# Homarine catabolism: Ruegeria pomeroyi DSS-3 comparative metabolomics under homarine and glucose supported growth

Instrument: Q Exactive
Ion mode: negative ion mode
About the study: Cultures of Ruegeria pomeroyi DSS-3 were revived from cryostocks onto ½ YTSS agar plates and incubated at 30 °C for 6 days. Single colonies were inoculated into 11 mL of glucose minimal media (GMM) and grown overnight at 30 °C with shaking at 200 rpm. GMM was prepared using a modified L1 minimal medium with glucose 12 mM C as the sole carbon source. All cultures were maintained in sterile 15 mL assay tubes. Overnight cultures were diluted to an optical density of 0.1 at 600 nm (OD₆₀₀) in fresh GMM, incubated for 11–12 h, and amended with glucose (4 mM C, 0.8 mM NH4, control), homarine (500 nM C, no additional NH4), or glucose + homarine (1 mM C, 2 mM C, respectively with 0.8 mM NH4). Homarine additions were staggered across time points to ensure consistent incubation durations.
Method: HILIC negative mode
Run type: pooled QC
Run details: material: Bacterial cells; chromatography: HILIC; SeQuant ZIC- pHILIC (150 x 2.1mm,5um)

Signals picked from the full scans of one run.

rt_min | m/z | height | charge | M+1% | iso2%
13.89 | 80.9639 | 4.4e5 | - | - | -
13.90 | 90.9701 | 6.4e5 | - | - | -
14.13 | 75.0075 | 4.0e5 | - | - | -
14.17 | 83.0238 | 7.3e5 | - | - | -
14.17 | 611.1446 | 3.4e5 | 1 | 24 | -
14.22 | 90.9700 | 4.9e5 | - | - | -
14.23 | 140.9763 | 3.8e6 | - | - | -
14.23 | 95.9829 | 2.0e6 | - | - | -
14.23 | 134.0349 | 2.9e5 | - | - | -
14.25 | 138.9696 | 3.2e5 | - | - | -
14.27 | 97.9581 | 9.7e5 | - | - | -
14.28 | 88.9867 | 6.4e5 | - | - | -
14.28 | 76.9687 | 4.7e5 | - | - | -
14.30 | 61.1147 | 3.5e5 | - | - | -
14.31 | 98.9630 | 1.8e6 | - | - | -
14.31 | 118.9409 | 8.3e5 | - | - | -
14.33 | 136.9389 | 1.1e6 | 1 | 16 | -
14.35 | 79.9560 | 1.1e6 | - | - | -
14.35 | 195.9263 | 8.1e5 | - | - | -
14.35 | 61.0007 | 5.9e5 | - | - | -
14.36 | 96.9588 | 2.9e8 | 1 | 0 | 4
14.36 | 194.9268 | 4.8e7 | 1 | 0 | 9
14.36 | 62.9961 | 5.7e6 | - | - | -
14.36 | 97.9582 | 2.2e6 | - | - | -
14.36 | 216.9089 | 1.1e6 | - | - | -
14.36 | 314.8645 | 9.6e5 | 1 | 18 | 24
14.36 | 152.9166 | 4.7e5 | - | - | -
14.36 | 176.9161 | 4.7e5 | - | - | -
14.36 | 292.8950 | 3.5e5 | - | - | -
14.36 | 330.8417 | 3.1e5 | - | - | -
14.38 | 75.0075 | 7.6e5 | - | - | -
14.38 | 254.8941 | 3.6e5 | - | - | -
14.39 | 216.8964 | 6.7e5 | - | - | -
14.41 | 132.0556 | 1.3e6 | - | - | -
14.41 | 131.0351 | 5.6e5 | - | - | -
14.42 | 106.0398 | 9.4e6 | - | - | -
14.42 | 107.0350 | 3.5e6 | - | - | -
14.42 | 83.0238 | 3.1e6 | - | - | -
14.42 | 109.0395 | 2.8e6 | - | - | -
14.42 | 145.0509 | 1.7e6 | - | - | -
